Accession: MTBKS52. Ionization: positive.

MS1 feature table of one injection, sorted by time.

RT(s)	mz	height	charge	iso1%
475	111.988	2.3e1	-	-
476	171.998	1.1e1	-	-
477	139.987	2.2e1	-	-
477	102.036	6.1e0	-	-
477	513.305	7.1e0	-	-
478	638.240	3.1e1	-	-
478	567.318	3.7e1	-	-
479	130.974	4.5e1	-	-
479	115.965	1.7e1	-	-
479	139.993	1.8e1	-	-
480	679.257	1.1e1	-	-
480	140.995	1.0e1	-	-
480	112.524	8.1e0	-	-
480	124.968	5.3e0	-	-
480	639.265	2.0e1	-	-
480	682.273	6.1e0	-	-
481	117.964	1.0e1	-	-
481	110.022	3.0e1	-	-
481	241.897	1.3e1	-	-
481	144.990	5.1e0	-	-
483	115.974	1.7e1	-	-
483	100.515	1.7e1	-	-
483	301.256	2.1e1	-	-
483	143.964	1.9e1	-	-
483	169.985	1.8e1	-	-
483	531.314	1.3e1	-	-
484	145.934	8.4e0	-	-
484	185.993	1.4e1	-	-
484	283.253	1.2e1	-	-
484	171.998	9.1e0	-	-
485	165.998	8.5e0	-	-
486	182.990	3.6e1	-	-
487	158.014	1.9e1	-	-
487	115.968	1.9e1	-	-
487	114.972	8.1e0	-	-
487	100.012	6.1e0	-	-
487	112.517	6.1e0	-	-
488	149.955	9.1e0	-	-
488	117.937	5.0e0	-	-
488	112.967	1.4e1	-	-
488	139.996	1.3e1	-	-
488	110.523	6.1e0	-	-
489	241.892	1.9e1	-	-
489	165.989	5.1e0	-	-
489	184.991	1.3e1	-	-
490	201.018	4.4e1	-	-
490	408.800	5.1e0	-	-
491	102.096	2.5e1	-	-
491	100.018	6.1e0	-	-
491	111.520	1.2e1	-	-
492	183.984	1.1e1	-	-
492	243.887	5.1e0	-	-
493	169.981	1.4e1	-	-
493	114.968	6.1e0	-	-
493	131.973	5.1e0	-	-
493	102.513	4.5e0	-	-
493	112.020	4.5e1	-	-
493	186.963	3.5e1	-	-
493	159.974	1.3e1	-	-
494	100.512	2.6e1	-	-
496	184.988	1.3e1	-	-
496	171.997	1.2e1	-	-
496	145.948	1.6e1	-	-
496	101.073	6.1e0	-	-
497	114.959	7.3e0	-	-
497	115.967	1.9e1	-	-
498	250.189	5.1e0	-	-
498	111.988	2.5e1	-	-
498	141.000	1.1e1	-	-
499	201.013	3.1e1	-	-
499	228.200	2.4e1	-	-
499	144.985	5.3e0	-	-
499	208.955	5.1e0	-	-
500	139.990	2.0e1	-	-
500	145.936	1.4e1	-	-
500	159.970	1.1e1	-	-
500	211.179	5.1e0	-	-
500	241.891	1.4e1	-	-
500	169.983	1.1e1	-	-
501	112.522	1.1e1	-	-
501	165.985	6.1e0	-	-
501	130.971	4.5e1	-	-
501	171.990	8.1e0	-	-
502	169.986	1.9e1	-	-
502	139.963	8.7e0	-	-
503	137.993	6.1e0	-	-
505	138.982	6.1e0	-	-
506	112.518	1.1e1	-	-
506	112.968	1.5e1	-	-
506	100.016	9.1e0	-	-
506	158.001	8.5e0	-	-
506	153.996	4.5e0	-	-
507	143.966	1.2e1	-	-
507	114.971	1.1e1	-	-
507	107.071	5.1e0	-	-
508	156.989	1.3e1	-	-
508	186.968	4.2e1	-	-
508	112.959	1.1e1	-	-
509	128.959	3.9e1	-	-
509	130.006	5.1e0	-	-
510	110.022	2.8e1	-	-
510	111.525	1.6e1	-	-
510	100.013	9.1e0	-	-
511	113.018	9.3e0	-	-
511	112.522	9.1e0	-	-
511	201.010	3.3e1	-	-
511	185.991	2.1e1	-	-
511	145.957	7.8e0	-	-
512	155.007	3.6e1	-	-
512	139.993	2.4e1	-	-
512	202.020	6.1e0	-	-
512	141.002	8.1e0	-	-
513	115.971	2.0e1	-	-
513	185.995	1.7e1	-	-
514	112.520	7.8e0	-	-
514	124.961	6.1e0	-	-
514	114.969	8.1e0	-	-
516	265.112	1.5e1	-	-
517	201.014	3.6e1	-	-
517	113.065	1.1e1	-	-
517	111.522	1.3e1	-	-
518	149.943	8.1e0	-	-
518	153.955	4.7e0	-	-
518	114.974	1.3e1	-	-
518	202.012	5.1e0	-	-
519	130.972	4.1e1	-	-
519	171.146	5.1e0	-	-
519	167.980	5.1e0	-	-
519	102.097	1.9e1	-	-
519	184.986	1.4e1	-	-
521	101.513	5.1e0	-	-
521	159.975	1.2e1	-	-
522	159.982	1.1e1	-	-
522	112.962	1.0e1	-	-
523	140.962	6.1e0	-	-
523	131.980	5.1e0	-	-
524	110.020	1.9e1	-	-
524	241.890	2.3e1	-	-
525	155.000	4.3e1	-	-
525	143.963	2.0e1	-	-
525	158.007	1.4e1	-	-
526	185.989	1.8e1	-	-
526	102.029	7.1e0	-	-
527	159.970	1.1e1	-	-
527	144.989	5.1e0	-	-
527	182.989	3.4e1	-	-
527	149.024	6.1e0	-	-
528	100.013	1.0e1	-	-
528	243.885	6.1e0	-	-
529	182.993	3.8e1	-	-
529	169.980	1.7e1	-	-
529	111.524	1.4e1	-	-
529	130.015	5.4e0	-	-
529	115.973	2.1e1	-	-
529	176.969	5.1e0	-	-
530	184.987	1.3e1	-	-
530	258.894	9.1e0	-	-
530	126.968	5.1e0	-	-
530	185.993	1.3e1	-	-
530	112.963	1.1e1	-	-
531	201.011	2.7e1	-	-
531	149.966	8.1e0	-	-
531	110.523	7.1e0	-	-
531	153.985	7.1e0	-	-
531	236.943	7.1e0	-	-
532	243.895	8.1e0	-	-
533	111.520	1.4e1	-	-
533	143.969	1.7e1	-	-
534	201.016	3.4e1	-	-
534	111.984	1.8e1	-	-
535	142.967	1.3e1	-	-
535	113.020	1.1e1	-	-
535	102.031	5.1e0	-	-
536	159.974	1.2e1	-	-
536	112.519	9.1e0	-	-
536	128.958	4.4e1	-	-
536	241.890	1.8e1	-	-
537	112.959	1.1e1	-	-
537	149.951	9.2e0	-	-
537	110.527	5.5e0	-	-
539	102.095	2.3e1	-	-
540	267.130	4.3e1	-	-
541	147.069	1.2e1	-	-
541	486.115	3.4e1	-	-
541	149.027	8.1e0	-	-
542	184.988	1.7e1	-	-
542	433.247	3.3e1	-	-
542	119.052	7.1e0	-	-
543	182.985	2.8e1	-	-
543	111.982	2.3e1	-	-
544	185.989	1.7e1	-	-
544	366.056	1.5e1	-	-
544	158.014	1.2e1	-	-
544	796.348	7.1e0	-	-
544	389.191	2.7e1	-	-
545	169.984	2.0e1	-	-
545	142.967	1.3e1	-	-
545	158.006	9.1e0	-	-
545	124.961	6.8e0	-	-
545	114.970	6.1e0	-	-
